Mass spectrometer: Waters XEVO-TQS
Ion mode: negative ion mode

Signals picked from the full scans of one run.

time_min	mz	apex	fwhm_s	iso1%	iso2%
4.45	89.174	1.3e6	18	-	-
4.45	205.951	1.3e6	13	-	-
4.45	232.775	1.2e6	40	-	-
4.45	172.660	1.2e6	21	-	-
4.50	216.450	7.2e6	34	-	-
4.50	114.848	5.4e6	126	-	-
4.50	124.067	3.7e6	32	-	-
4.50	123.619	3.6e6	16	-	-
4.50	114.464	3.6e6	37	-	-
4.50	217.411	3.3e6	37	-	-
4.50	124.003	3.0e6	32	-	-
4.50	124.195	2.7e6	21	-	-
4.50	125.732	2.6e6	18	-	-
4.50	125.988	2.2e6	34	-	-
4.50	205.823	2.1e6	32	-	-
4.50	201.150	2.0e6	45	-	-
4.50	174.581	1.3e6	16	-	-
4.50	203.582	1.2e6	18	-	-
4.50	137.000	9.2e5	21	-	-
4.54	61.515	4.3e6	24	-	-
4.54	146.987	2.8e6	18	-	-
4.54	147.179	2.7e6	18	-	-
4.54	146.859	2.4e6	16	-	-
4.54	146.603	2.1e6	21	-	-
4.54	232.903	1.8e6	29	-	-
4.54	137.064	1.3e6	13	-	-
4.54	255.694	1.2e6	13	-	-
4.54	171.060	1.2e6	18	-	-
4.59	61.643	5.4e6	21	-	-
4.59	126.116	3.2e6	16	-	-
4.59	123.683	2.9e6	32	-	-
4.59	200.829	2.7e6	16	-	-
4.59	217.923	2.3e6	18	-	-
4.59	124.131	2.3e6	55	-	-
4.59	203.774	1.6e6	18	-	-
4.59	200.701	1.5e6	40	-	-
4.59	253.005	1.5e6	24	-	-
4.59	172.468	1.4e6	18	-	-
4.59	134.503	1.2e6	18	-	-
4.59	172.084	1.1e6	16	-	-
4.59	256.014	1.1e6	18	-	-
4.59	498.247	1.0e6	26	-	-
4.63	147.115	4.3e6	13	-	-
4.63	147.244	3.0e6	16	-	-
4.63	61.451	2.8e6	21	-	-
4.63	283.670	2.2e6	13	-	-
4.63	172.724	2.2e6	8	-	-
4.63	126.180	2.0e6	16	-	-
4.63	232.711	1.7e6	21	-	-
4.63	204.030	1.7e6	29	-	-
4.63	179.703	1.3e6	45	-	-
4.63	217.859	1.2e6	18	-	-
4.63	203.710	1.2e6	18	-	-
4.63	117.281	1.2e6	11	-	-
4.63	252.749	1.2e6	21	-	-
4.63	218.115	1.1e6	18	-	-
4.67	62.091	7.9e6	21	-	-
4.67	61.835	7.0e6	21	-	-
4.67	210.497	3.3e6	18	-	-
4.67	123.939	2.9e6	37	-	-
4.67	218.051	1.9e6	32	-	-
4.67	201.278	1.9e6	21	-	-
4.67	136.808	1.7e6	21	-	-
4.67	216.322	1.6e6	29	-	-
4.67	174.645	1.6e6	21	-	-
4.67	125.412	1.5e6	18	-	-
4.67	154.606	1.4e6	16	-	-
4.67	174.965	1.3e6	21	-	-
4.67	498.951	9.3e5	16	-	-
4.72	114.656	6.5e6	21	-	-
4.72	114.720	6.3e6	37	-	-
4.72	115.104	6.3e6	26	-	-
4.72	114.912	5.6e6	126	-	-
4.72	211.201	4.7e6	11	-	-
4.72	210.689	4.4e6	13	-	-
4.72	210.817	3.8e6	13	-	-
4.72	211.265	3.2e6	11	-	-
4.72	211.329	3.1e6	8	-	-
4.72	210.561	3.0e6	16	-	-
4.72	147.051	2.8e6	21	-	-
4.72	217.987	2.4e6	21	-	-
4.72	115.296	2.0e6	11	-	-
4.72	283.734	1.5e6	21	-	-
4.85	142.186	1.2e7	21	-	-
4.85	141.994	1.2e7	21	-	-
4.85	717.286	1.2e7	13	-	-
4.85	141.802	1.2e7	21	-	-
4.85	142.058	1.2e7	21	-	-
4.85	141.674	1.1e7	18	-	-
4.85	142.250	1.0e7	21	-	-
4.85	304.284	9.3e6	13	-	-
4.85	141.610	7.3e6	21	-	-
4.85	307.036	4.5e6	16	-	-
4.85	224.069	4.1e6	24	-	-
4.85	224.197	3.9e6	11	-	-
4.85	837.554	3.8e6	13	-	-
4.85	223.813	3.1e6	16	-	-
4.85	224.261	2.8e6	13	-	-
4.89	388.912	1.2e7	13	-	-
4.89	388.848	1.2e7	13	-	-
4.89	388.976	1.2e7	13	-	-
4.89	798.959	1.1e7	11	-	-
4.89	799.087	1.1e7	11	-	-
4.89	471.170	1.1e7	13	-	-
4.89	798.831	1.1e7	13	-	-
4.89	388.720	1.1e7	13	-	-
4.89	389.233	1.1e7	13	-	-
4.89	306.332	1.0e7	16	-	-
4.89	553.296	9.7e6	13	-	-
4.89	799.151	9.0e6	13	-	-
4.89	717.350	8.6e6	13	-	-
4.89	141.545	8.1e6	24	-	-
4.89	799.215	8.1e6	11	-	-
4.89	553.360	6.8e6	13	-	-
4.89	635.420	6.4e6	16	-	-
4.89	389.297	5.7e6	13	-	-
4.89	306.844	5.5e6	13	-	-
4.89	306.524	4.9e6	13	-	-
4.89	717.542	4.6e6	11	-	-
4.89	306.972	4.4e6	13	-	-
4.89	223.493	4.2e6	13	-	-
4.89	306.588	4.0e6	13	-	-
4.89	307.100	4.0e6	11	-	-
4.94	471.042	1.2e7	13	-	-
4.94	388.784	1.2e7	13	-	-
4.94	141.738	1.1e7	18	-	-
4.94	471.234	1.0e7	13	-	-
4.94	799.023	9.9e6	18	-	-
4.94	635.292	8.9e6	13	-	-
4.94	389.169	8.8e6	16	-	-
4.94	223.429	8.3e6	21	-	-
4.94	306.396	7.6e6	16	-	-
4.94	635.356	7.3e6	13	-	-
4.94	471.298	6.2e6	16	-	-
4.94	306.460	6.1e6	13	-	-
4.94	471.362	5.9e6	13	-	-
4.94	717.606	5.9e6	11	-	-
4.94	306.908	5.6e6	13	-	-
4.94	306.716	5.3e6	13	-	-
4.94	306.780	5.1e6	13	-	-
4.94	307.228	4.9e6	11	-	-
4.94	307.164	4.9e6	11	-	-
4.94	717.798	4.3e6	11	-	-
4.94	471.426	3.8e6	16	-	-
4.94	838.003	3.2e6	11	-	-
4.98	141.481	1.0e7	21	-	-
4.98	142.314	7.9e6	18	-	-
5.03	820.785	1.2e7	11	-	-
5.03	820.977	1.2e7	11	-	-
5.03	738.857	1.1e7	13	-	-
5.03	738.665	1.1e7	11	-	-
5.03	738.985	1.1e7	11	-	-
5.03	738.537	1.1e7	13	-	-
5.03	738.793	1.0e7	11	-	-
5.03	820.529	9.9e6	11	-	-
5.03	820.721	9.3e6	18	-	-
5.03	738.921	9.3e6	11	-	-
5.03	820.657	9.3e6	11	-	-
5.03	821.105	9.3e6	13	-	-
5.03	656.671	9.1e6	21	-	-
5.03	656.735	9.1e6	13	-	-
5.03	656.863	8.9e6	24	-	-
5.03	738.601	8.9e6	13	-	-
5.03	656.927	8.9e6	21	-	-
5.03	739.049	8.8e6	11	-	-
5.03	820.913	8.8e6	13	-	-
5.03	820.849	8.5e6	13	-	-
5.03	738.409	8.4e6	11	-	-
5.03	821.041	8.3e6	13	-	-
5.03	656.799	8.3e6	24	-	-
5.03	821.169	8.2e6	11	-	-
5.03	820.401	8.2e6	11	-	-
5.03	738.281	8.0e6	13	-	-
5.03	738.729	7.9e6	13	-	-
5.03	656.991	7.9e6	13	-	-
5.03	738.473	7.8e6	18	-	-
5.03	574.995	7.7e6	18	-	-
5.03	656.543	7.3e6	21	-	-
5.03	820.337	7.2e6	16	-	-
5.03	657.055	7.2e6	21	-	-
5.03	739.113	7.1e6	13	-	-
5.03	574.867	6.8e6	13	-	-
5.03	738.345	6.7e6	24	-	-
5.03	820.145	6.7e6	18	-	-
5.03	656.415	6.6e6	18	-	-
5.03	656.607	6.4e6	18	-	-
5.03	574.931	6.3e6	21	-	-
5.03	739.177	6.2e6	24	-	-
5.03	820.273	6.2e6	21	-	-
5.03	738.217	6.1e6	21	-	-
5.03	574.675	6.0e6	21	-	-
5.03	656.479	5.8e6	21	-	-
5.03	657.119	5.8e6	21	-	-
5.03	656.287	5.5e6	13	-	-
5.03	657.247	5.5e6	21	-	-
5.03	574.739	5.4e6	16	-	-
5.03	574.611	5.3e6	21	-	-
5.03	574.419	5.3e6	13	-	-
5.03	656.351	5.2e6	16	-	-
5.03	426.745	5.1e6	11	-	-
5.03	657.183	4.8e6	18	-	-
5.03	508.616	4.7e6	13	-	-
5.03	426.553	4.6e6	21	-	-
5.03	492.870	4.5e6	24	-	-
5.03	509.001	4.2e6	18	-	-
5.03	508.552	4.1e6	11	-	-
5.03	427.065	3.8e6	16	-	-
5.03	426.873	3.6e6	21	-	-
5.03	508.937	3.6e6	16	-	-
5.03	492.742	3.6e6	16	-	-
5.03	739.305	3.4e6	16	-	-
5.03	410.485	3.2e6	18	-	-
5.07	820.209	7.6e6	11	-	-
5.07	575.059	6.8e6	11	-	-
5.07	508.680	6.4e6	11	-	-
5.07	574.803	6.1e6	24	-	-
5.07	344.806	5.5e6	13	-	-
5.07	574.547	5.4e6	21	-	-
5.07	492.806	4.6e6	18	-	-
5.07	657.311	4.6e6	11	-	-
5.07	344.614	4.5e6	13	-	-
5.07	427.129	4.5e6	16	-	-
5.07	575.123	4.2e6	13	-	-
5.07	493.062	4.2e6	24	-	-
5.07	344.678	3.9e6	13	-	-
5.07	492.998	3.9e6	13	-	-
5.07	344.870	3.8e6	16	-	-
5.07	492.934	3.7e6	18	-	-
5.07	344.934	3.7e6	18	-	-
5.07	410.997	2.8e6	16	-	-
5.11	508.808	5.2e6	13	-	-
5.11	345.190	4.7e6	16	-	-
5.11	410.613	3.3e6	13	-	-
5.16	118.689	2.5e6	11	-	-
5.20	220.932	4.4e6	11	-	-
5.20	220.676	3.4e6	8	-	-
5.20	119.137	2.5e6	18	-	-
5.20	118.753	2.3e6	16	-	-
5.25	178.806	9.2e6	58	-	-
5.25	179.190	8.9e6	26	-	-
5.25	179.126	8.4e6	37	-	-
5.25	179.254	8.0e6	50	-	-
5.25	217.155	7.3e6	63	-	-
5.25	179.318	6.5e6	58	-	-
5.25	178.550	4.8e6	21	-	-
5.25	179.382	4.1e6	34	-	-
5.25	283.094	3.8e6	24	-	-
5.25	151.021	2.6e6	55	-	-
5.25	118.817	2.2e6	16	-	-
5.25	298.906	2.2e6	21	-	-
5.25	180.023	1.7e6	21	-	-
5.29	179.062	9.9e6	26	-	-
5.29	178.870	9.3e6	40	-	-
5.29	178.934	9.3e6	40	-	-
5.29	178.678	7.3e6	37	-	-
5.29	178.742	7.1e6	53	-	-
5.29	178.614	6.1e6	24	-	-
5.29	150.701	2.7e6	58	-	-
5.29	151.149	2.5e6	21	-	-
5.29	298.650	2.3e6	24	-	-
5.29	299.098	1.8e6	24	-	-
5.29	381.103	1.7e6	21	-	-
5.33	217.027	7.4e6	97	-	-
5.33	298.970	3.2e6	16	-	-
5.33	151.085	2.8e6	37	-	-
5.33	150.893	2.7e6	34	-	-
5.33	449.853	2.6e6	21	-	-
5.33	151.213	2.5e6	16	-	-
5.33	150.573	2.4e6	21	-	-
5.33	146.603	2.2e6	40	-	-
5.33	146.923	2.1e6	40	-	-
5.33	125.860	2.1e6	21	-	-
5.33	147.244	1.9e6	26	-	-
5.33	180.087	1.9e6	18	-	-
5.33	298.714	1.8e6	24	-	-
5.33	399.155	1.5e6	53	-	-
5.33	125.668	1.2e6	34	-	-
5.33	159.024	1.2e6	37	-	-
5.38	216.899	9.9e6	42	-	-
5.38	217.091	6.7e6	100	-	-
5.38	255.182	5.7e6	21	-	-
5.38	216.642	5.5e6	76	-	-
5.38	216.450	4.1e6	42	-	-
5.38	478.339	3.7e6	13	-	-
5.38	449.917	3.0e6	18	-	-
5.38	200.958	2.7e6	32	-	-
5.38	450.558	2.4e6	21	-	-
5.38	478.467	2.1e6	26	-	-
5.38	217.411	2.1e6	26	-	-
5.38	135.911	1.9e6	16	-	-
5.38	125.924	1.7e6	71	-	-
5.38	125.604	1.6e6	16	-	-
5.42	216.835	8.4e6	84	-	-
5.42	216.963	8.1e6	61	-	-
5.42	216.578	5.1e6	84	-	-
5.42	478.211	3.2e6	21	-	-
5.42	150.765	3.0e6	58	-	-
5.42	150.957	2.8e6	55	-	-
5.42	450.622	2.4e6	37	-	-
5.42	116.384	1.9e6	16	-	-
5.42	256.270	1.9e6	13	-	-
5.42	479.107	1.7e6	58	-	-
5.42	123.747	1.6e6	76	-	-
5.42	451.070	1.3e6	103	-	-
5.42	298.458	1.2e6	16	-	-
5.42	479.427	9.7e5	24	-	-
5.46	217.219	6.7e6	84	-	-
5.46	216.514	5.2e6	66	-	-
5.46	299.034	2.6e6	16	-	-
5.46	282.710	2.4e6	69	-	-
5.46	119.201	1.9e6	47	-	-
5.46	117.281	1.9e6	18	-	-
5.46	125.988	1.7e6	18	-	-
5.46	146.475	1.7e6	16	-	-
5.46	124.131	1.6e6	47	-	-
5.46	88.854	1.3e6	32	-	-
5.46	341.285	1.2e6	21	-	-
5.46	136.168	1.1e6	29	-	-
5.51	178.998	8.7e6	53	-	-
5.51	216.707	7.0e6	76	-	-
5.51	217.283	5.7e6	79	-	-
5.51	255.438	3.4e6	45	-	-
5.51	449.661	2.1e6	32	-	-
5.51	451.198	1.9e6	50	-	-
5.51	256.142	1.6e6	26	-	-
5.51	201.150	1.4e6	53	-	-
5.51	125.796	1.3e6	24	-	-
5.51	479.171	1.1e6	11	-	-
5.51	451.454	1.1e6	26	-	-
5.51	135.975	1.0e6	26	-	-
5.55	164.593	1.2e7	42	-	-
5.55	164.529	1.0e7	42	-	-
5.55	165.298	7.6e6	66	-	-
5.55	165.362	5.4e6	13	-	-
5.55	121.186	5.2e6	32	-	-
5.55	120.674	5.0e6	42	-	-
5.55	255.118	4.0e6	105	-	-
5.55	120.546	3.5e6	42	-	-
5.55	146.795	2.8e6	24	-	-
5.55	146.731	2.7e6	32	-	-
5.55	146.859	2.5e6	13	-	-
5.55	147.179	2.3e6	40	-	-
5.55	124.003	2.0e6	76	-	-
5.55	172.468	1.7e6	21	-	-
5.55	478.659	1.4e6	95	-	-
5.55	451.326	1.0e6	32	-	-
5.60	164.658	1.2e7	50	-	-
5.60	164.465	5.3e6	45	-	-
5.60	282.966	3.0e6	90	-	-
5.60	173.108	2.2e6	18	-	-
5.60	165.746	2.0e6	32	-	-
5.60	174.965	1.3e6	29	-	-
5.60	200.637	1.3e6	45	-	-
5.60	217.987	1.1e6	13	-	-
5.60	171.508	1.1e6	13	-	-
5.60	123.491	9.0e5	71	-	-
5.64	121.058	6.0e6	47	-	-
5.64	217.347	3.3e6	42	-	-
5.64	164.401	2.8e6	66	-	-
5.64	449.725	2.4e6	29	-	-
5.64	166.066	1.8e6	32	-	-
5.64	156.783	1.7e6	18	-	-
5.64	253.197	1.5e6	58	-	-
5.64	120.418	1.4e6	21	-	-
5.64	154.478	1.3e6	18	-	-
5.64	127.652	1.3e6	32	-	-
5.64	255.886	1.1e6	26	-	-
5.64	93.016	1.0e6	32	-	-
5.68	165.170	1.2e7	45	-	-
5.68	164.722	1.1e7	53	-	-
5.68	61.643	6.0e6	42	-	-
5.68	120.994	5.7e6	29	-	-
5.68	121.122	5.7e6	37	-	-
5.68	121.250	5.0e6	29	-	-
5.68	283.350	5.0e6	21	-	-
5.68	120.866	4.9e6	69	-	-
5.68	147.051	3.9e6	24	-	-
5.68	283.222	3.7e6	108	-	-
5.68	478.403	2.7e6	63	-	-
5.68	282.646	2.4e6	34	-	-
5.68	146.539	2.4e6	61	-	-
5.68	123.939	1.8e6	87	-	-
5.68	200.701	1.5e6	18	-	-
5.68	95.128	1.3e6	29	-	-
5.73	216.771	7.4e6	74	-	-
5.73	178.486	3.4e6	21	-	-
5.73	478.147	2.5e6	76	-	-
5.73	449.981	2.5e6	42	-	-
5.73	179.447	2.2e6	40	-	-
5.73	151.341	2.1e6	24	-	-
5.73	123.811	1.9e6	45	-	-
5.73	179.511	1.5e6	74	-	-
5.73	217.859	1.2e6	37	-	-
5.73	284.182	1.1e6	32	-	-
5.73	196.732	1.1e6	18	-	-
5.73	398.643	1.0e6	16	-	-
5.73	169.011	9.4e5	16	-	-
5.73	60.235	9.2e5	26	-	-
5.73	156.847	9.1e5	18	-	-
5.77	450.302	3.7e6	37	-	-
